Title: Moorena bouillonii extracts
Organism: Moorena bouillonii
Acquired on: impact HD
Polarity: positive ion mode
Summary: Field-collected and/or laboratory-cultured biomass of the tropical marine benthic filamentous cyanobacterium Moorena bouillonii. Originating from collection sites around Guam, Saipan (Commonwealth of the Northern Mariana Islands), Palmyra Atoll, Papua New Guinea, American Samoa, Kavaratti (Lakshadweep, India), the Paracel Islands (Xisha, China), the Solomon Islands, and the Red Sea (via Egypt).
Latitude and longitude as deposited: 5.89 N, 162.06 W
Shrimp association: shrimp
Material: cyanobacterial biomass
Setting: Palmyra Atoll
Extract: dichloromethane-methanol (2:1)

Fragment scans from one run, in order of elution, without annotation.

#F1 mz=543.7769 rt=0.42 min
- 114.0642/29
- 120.0540/13
- 142.0625/49
- 150.0688/100
- 167.0594/11
- 168.0804/13
- 170.0760/48
- 197.1101/32
- 215.1017/31
- 215.1212/38
- 225.1069/13
- 243.0978/15
- 268.1162/16
- 295.1555/11
- 298.1427/9
- 308.1169/21
- 308.1494/14
- 321.1483/10
- 326.1472/9
- 361.6880/10
- 384.2073/15
- 391.1908/44
- 392.1925/10
- 409.2042/18
- 425.2350/12
- 508.2695/10
- 541.7479/11
- 542.2493/12

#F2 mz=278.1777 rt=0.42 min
- 84.0504/13
- 91.0237/43
- 103.0246/13
- 105.0409/45
- 115.0270/10
- 117.0424/84
- 128.0363/6
- 129.0436/17
- 141.0459/6
- 155.0633/22
- 178.0574/21
- 179.0646/26
- 191.0665/100
- 192.0719/17
- 193.0785/10
- 203.0691/24
- 204.0749/28
- 205.0829/55
- 206.0849/9
- 207.1002/8
- 217.0812/7
- 218.0916/57
- 219.0933/18
- 219.1560/10
- 232.1086/6
- 233.1171/81
- 234.1195/26
- 278.1755/34

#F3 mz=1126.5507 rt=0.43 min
- 243.0961/2
- 324.1788/1
- 407.2274/2
- 420.1999/1
- 467.2072/1
- 490.2693/1
- 967.4626/19
- 968.4662/13
- 969.4597/5
- 970.4756/2
- 1108.5455/2
- 1122.5297/1
- 1124.5724/21
- 1126.5524/100

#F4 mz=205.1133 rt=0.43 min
- 106.0368/15
- 117.0435/6
- 121.0630/100
- 122.0683/9
- 134.0719/12
- 135.0761/8

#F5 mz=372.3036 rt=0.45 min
- 81.0384/2
- 95.0554/7
- 105.0424/3
- 138.0690/4
- 140.1208/2
- 144.1151/2
- 152.0854/4
- 153.0686/2
- 154.1381/7
- 158.1319/15
- 196.1857/3
- 200.1823/3
- 208.1522/2
- 210.2042/8
- 214.1994/26
- 215.2035/2
- 219.1571/2
- 226.1653/11
- 227.1664/3
- 228.2163/100
- 229.2199/15
- 240.1817/4
- 242.1944/2
- 244.1760/60
- 245.1767/8
- 258.1944/6
- 354.2933/4
- 372.3028/5

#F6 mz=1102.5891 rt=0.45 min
- 140.0833/8
- 150.0683/21
- 168.0805/27
- 187.1036/7
- 215.1010/17
- 243.0984/42
- 244.1007/8
- 253.1759/9
- 268.1148/7
- 281.1741/34
- 282.1757/7
- 295.1545/6
- 308.1494/8
- 326.1420/6
- 382.2271/25
- 383.2253/6
- 420.1866/100
- 421.1893/25
- 447.2538/6
- 503.2255/12
- 548.3050/34
- 549.3080/12
- 804.3959/16
- 805.3996/8
- 842.4710/5
- 1084.5786/33
- 1085.5803/22
- 1086.5833/11

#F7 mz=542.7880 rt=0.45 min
- 70.0313/12
- 140.0831/59
- 141.0856/7
- 142.0635/6
- 150.0683/59
- 151.0683/8
- 167.0600/7
- 168.0809/100
- 169.0830/12
- 170.0750/23
- 187.1010/9
- 215.1022/17
- 215.1180/13
- 220.1149/6
- 243.0977/9
- 253.1792/7
- 268.1164/12
- 280.1484/6
- 281.1735/14
- 295.1537/15
- 298.1473/8
- 326.1446/6
- 381.2032/11
- 382.2179/7
- 420.1880/8
- 440.2446/10
- 498.2881/9
- 541.2626/14

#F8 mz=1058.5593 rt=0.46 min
- 120.0548/4
- 150.0685/28
- 168.1181/12
- 196.1140/26
- 197.1149/6
- 213.1416/7
- 215.1016/13
- 243.0987/41
- 244.1012/7
- 309.1696/5
- 324.1813/25
- 325.1837/5
- 326.1372/4
- 360.1202/4
- 407.2234/6
- 420.1867/100
- 421.1878/35
- 422.1927/5
- 490.2615/40
- 491.2644/15
- 503.2241/15
- 601.1847/5
- 717.3613/7
- 798.4468/6
- 1040.5530/27
- 1041.5460/21
- 1042.5538/10
- 1056.2543/5

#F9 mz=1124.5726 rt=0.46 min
- 168.1145/1
- 196.1143/4
- 215.1019/3
- 229.9838/2
- 243.1039/3
- 296.1848/2
- 324.1787/4
- 407.2323/2
- 420.1844/2
- 490.2614/4
- 491.2598/4
- 495.2178/1
- 498.1010/2
- 500.0990/4
- 622.0317/1
- 965.4968/7
- 966.5005/2
- 966.5497/2
- 967.5022/2
- 1080.5356/2
- 1104.4443/1
- 1105.4854/1
- 1106.4491/2
- 1106.5454/1
- 1107.4218/2
- 1111.5668/1
- 1122.6509/1
- 1124.5808/100

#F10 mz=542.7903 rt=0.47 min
- 86.0665/11
- 120.0562/13
- 140.0828/71
- 142.0630/8
- 150.0683/69
- 151.0701/10
- 168.0811/100
- 169.0788/8
- 170.0739/27
- 187.1012/8
- 197.1113/8
- 215.1057/12
- 243.0962/16
- 250.1071/8
- 253.1788/12
- 268.1175/15
- 280.1467/8
- 281.1736/21
- 295.1547/15
- 298.1558/8
- 308.1161/9
- 308.1544/9
- 326.1701/8
- 380.1885/8
- 405.2261/9
- 426.2475/9
- 498.2865/10
- 541.2636/10

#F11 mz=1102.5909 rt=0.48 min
- 140.0803/8
- 150.0688/19
- 167.0595/7
- 168.0811/26
- 215.0997/13
- 243.0979/39
- 244.1013/6
- 268.1192/6
- 281.1734/22
- 308.1495/18
- 326.1464/5
- 382.2269/26
- 384.2010/6
- 388.1789/11
- 420.1861/100
- 421.1902/22
- 422.1941/6
- 503.2293/11
- 530.2938/6
- 548.3057/34
- 549.3091/9
- 580.3253/7
- 703.3510/7
- 804.3992/12
- 805.4067/7
- 1084.5811/29
- 1085.5804/16
- 1086.5951/7

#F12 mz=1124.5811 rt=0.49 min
- 243.0911/6
- 294.1365/6
- 324.1804/6
- 407.2220/12
- 490.2679/7
- 498.0970/7
- 520.3169/8
- 824.2786/5
- 965.4966/11
- 966.5041/7
- 1124.5868/100
